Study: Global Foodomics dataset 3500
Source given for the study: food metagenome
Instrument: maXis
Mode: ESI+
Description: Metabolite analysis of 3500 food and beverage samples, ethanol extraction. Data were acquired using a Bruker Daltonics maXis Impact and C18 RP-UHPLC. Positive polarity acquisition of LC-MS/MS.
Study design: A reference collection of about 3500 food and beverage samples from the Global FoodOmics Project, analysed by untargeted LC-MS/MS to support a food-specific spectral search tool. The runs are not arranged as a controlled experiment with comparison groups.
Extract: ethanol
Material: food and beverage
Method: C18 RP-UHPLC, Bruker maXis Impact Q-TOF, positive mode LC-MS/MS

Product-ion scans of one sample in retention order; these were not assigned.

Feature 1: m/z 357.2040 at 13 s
# BIG PEAKS (>40%)
104.992
# MID-SIZE PEAKS (10-40%)
165.014 172.980
# SMALL PEAKS (<10%)
90.979 116.990 240.956

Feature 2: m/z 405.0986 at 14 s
# BIG PEAKS (>40%)
104.992
# MID-SIZE PEAKS (10-40%)
116.992 135.003 165.013 225.035

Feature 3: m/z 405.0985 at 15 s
# BIG PEAKS (>40%)
104.992 227.970
# MID-SIZE PEAKS (10-40%)
116.992 135.002 165.013 225.034

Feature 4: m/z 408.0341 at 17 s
# BIG PEAKS (>40%)
104.993 227.971
# MID-SIZE PEAKS (10-40%)
116.992 135.002 165.013
# SMALL PEAKS (<10%)
225.035 228.974 229.967 245.982

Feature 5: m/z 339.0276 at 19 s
# BIG PEAKS (>40%)
203.052
# MID-SIZE PEAKS (10-40%)
90.977 104.992 158.965 172.982 204.058
# SMALL PEAKS (<10%)
157.047

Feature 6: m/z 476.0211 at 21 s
# BIG PEAKS (>40%)
227.970
# MID-SIZE PEAKS (10-40%)
228.973 295.959
# SMALL PEAKS (<10%)
145.048 155.029 191.039 200.042 209.046

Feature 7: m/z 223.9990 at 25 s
# BIG PEAKS (>40%)
130.040 184.006
# MID-SIZE PEAKS (10-40%)
120.044
# SMALL PEAKS (<10%)
102.034 131.044 165.996 185.009 202.016

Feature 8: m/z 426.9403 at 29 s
# BIG PEAKS (>40%)
243.944 364.983
# MID-SIZE PEAKS (10-40%)
184.007 205.988 245.943 261.993 263.987 302.987 337.018 362.997 365.990 390.961 408.970
# SMALL PEAKS (<10%)
263.001

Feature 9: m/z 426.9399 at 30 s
# BIG PEAKS (>40%)
243.945 261.997 337.024 364.985
# MID-SIZE PEAKS (10-40%)
165.090 184.008 200.000 205.989 263.992 301.002 302.984 362.999 390.961 408.979

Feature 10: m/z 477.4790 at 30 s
# BIG PEAKS (>40%)
184.006
# MID-SIZE PEAKS (10-40%)
191.038 200.044 257.975 275.985 293.995 317.997 440.973
# SMALL PEAKS (<10%)
130.039 185.009 202.016 211.017 239.962 299.985

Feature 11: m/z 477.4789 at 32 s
# BIG PEAKS (>40%)
184.007
# MID-SIZE PEAKS (10-40%)
200.045 257.974 275.986 293.995 317.996 440.975
# SMALL PEAKS (<10%)
130.040 185.008 191.039 202.015 211.018 239.966 299.987

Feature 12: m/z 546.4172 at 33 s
# BIG PEAKS (>40%)
365.105
# MID-SIZE PEAKS (10-40%)
227.970 305.085 366.107
# SMALL PEAKS (<10%)
184.989 224.000 281.068 347.095 368.043 386.051 518.877

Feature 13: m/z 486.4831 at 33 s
# BIG PEAKS (>40%)
275.985
# MID-SIZE PEAKS (10-40%)
227.970 239.966 257.973 293.996 299.986 317.997 440.973
# SMALL PEAKS (<10%)
205.996 221.954 276.988 311.075 318.987 420.028

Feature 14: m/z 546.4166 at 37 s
# BIG PEAKS (>40%)
365.105
# MID-SIZE PEAKS (10-40%)
227.972 305.085 347.095
# SMALL PEAKS (<10%)
184.984 203.049 205.985 208.986 224.001 245.980 272.067 366.111 386.051 518.878

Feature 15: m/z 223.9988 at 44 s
# BIG PEAKS (>40%)
130.040 184.006
# MID-SIZE PEAKS (10-40%)
120.044 131.042
# SMALL PEAKS (<10%)
102.035 165.996 185.011 202.016

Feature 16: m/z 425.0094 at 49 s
# BIG PEAKS (>40%)
223.999
# MID-SIZE PEAKS (10-40%)
275.985
# SMALL PEAKS (<10%)
201.991 225.002 245.982 337.019 364.984

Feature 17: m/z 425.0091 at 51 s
# BIG PEAKS (>40%)
223.999
# MID-SIZE PEAKS (10-40%)
245.981
# SMALL PEAKS (<10%)
225.002 225.997 257.973 275.983 293.993 364.985

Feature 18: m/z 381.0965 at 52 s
# BIG PEAKS (>40%)
184.991 203.052
# MID-SIZE PEAKS (10-40%)
184.006 203.000
# SMALL PEAKS (<10%)
85.029 121.030 168.995 183.022 185.995 202.018 204.060

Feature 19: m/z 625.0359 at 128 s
# BIG PEAKS (>40%)
622.029
# MID-SIZE PEAKS (10-40%)
540.006 623.033

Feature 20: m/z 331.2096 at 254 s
# BIG PEAKS (>40%)
331.209
# MID-SIZE PEAKS (10-40%)
149.061 207.046
# SMALL PEAKS (<10%)
225.054 286.019 304.031 329.197

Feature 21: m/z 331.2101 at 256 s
# BIG PEAKS (>40%)
331.208
# MID-SIZE PEAKS (10-40%)
207.042 329.189
# SMALL PEAKS (<10%)
105.030 131.004 149.058 197.065 206.058 225.058

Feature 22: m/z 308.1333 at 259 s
# BIG PEAKS (>40%)
156.011 156.077
# MID-SIZE PEAKS (10-40%)
92.050 108.044 154.062 245.104
# SMALL PEAKS (<10%)
127.050 141.054 155.069 173.057 218.022 230.080

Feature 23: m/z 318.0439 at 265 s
# BIG PEAKS (>40%)
207.050
# MID-SIZE PEAKS (10-40%)
151.054 179.050 286.017
# SMALL PEAKS (<10%)
167.050 176.049 194.061 197.062 204.046 208.055 220.041 222.055 232.049 236.070

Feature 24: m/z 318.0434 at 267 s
# BIG PEAKS (>40%)
207.050
# MID-SIZE PEAKS (10-40%)
151.055 206.059 222.054 286.017
# SMALL PEAKS (<10%)
176.050 179.051 194.062 197.059 204.051 208.053 220.040 232.050 236.072

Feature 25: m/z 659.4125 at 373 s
# BIG PEAKS (>40%)
659.413
# SMALL PEAKS (<10%)
659.269 659.306

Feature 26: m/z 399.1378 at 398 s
# BIG PEAKS (>40%)
201.114 216.138 399.136
# MID-SIZE PEAKS (10-40%)
173.083 188.106 202.119 217.140
# SMALL PEAKS (<10%)
174.093 186.093

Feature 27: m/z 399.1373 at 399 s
# BIG PEAKS (>40%)
201.115 216.138 399.137
# MID-SIZE PEAKS (10-40%)
187.100 188.107 202.118 217.142
# SMALL PEAKS (<10%)
161.083 173.085 174.088 176.107 186.090 250.086 278.119

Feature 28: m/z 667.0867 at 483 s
# BIG PEAKS (>40%)
622.028
# MID-SIZE PEAKS (10-40%)
623.029 663.467 664.467
# SMALL PEAKS (<10%)
665.469

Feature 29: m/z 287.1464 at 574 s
# BIG PEAKS (>40%)
201.055
# MID-SIZE PEAKS (10-40%)
115.055 135.044 143.049 171.045 202.059
# SMALL PEAKS (<10%)
138.092 144.055 151.106 159.043 172.046 173.056 218.122

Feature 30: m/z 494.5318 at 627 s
# BIG PEAKS (>40%)
494.532
# MID-SIZE PEAKS (10-40%)
492.421
# SMALL PEAKS (<10%)
426.793 492.551
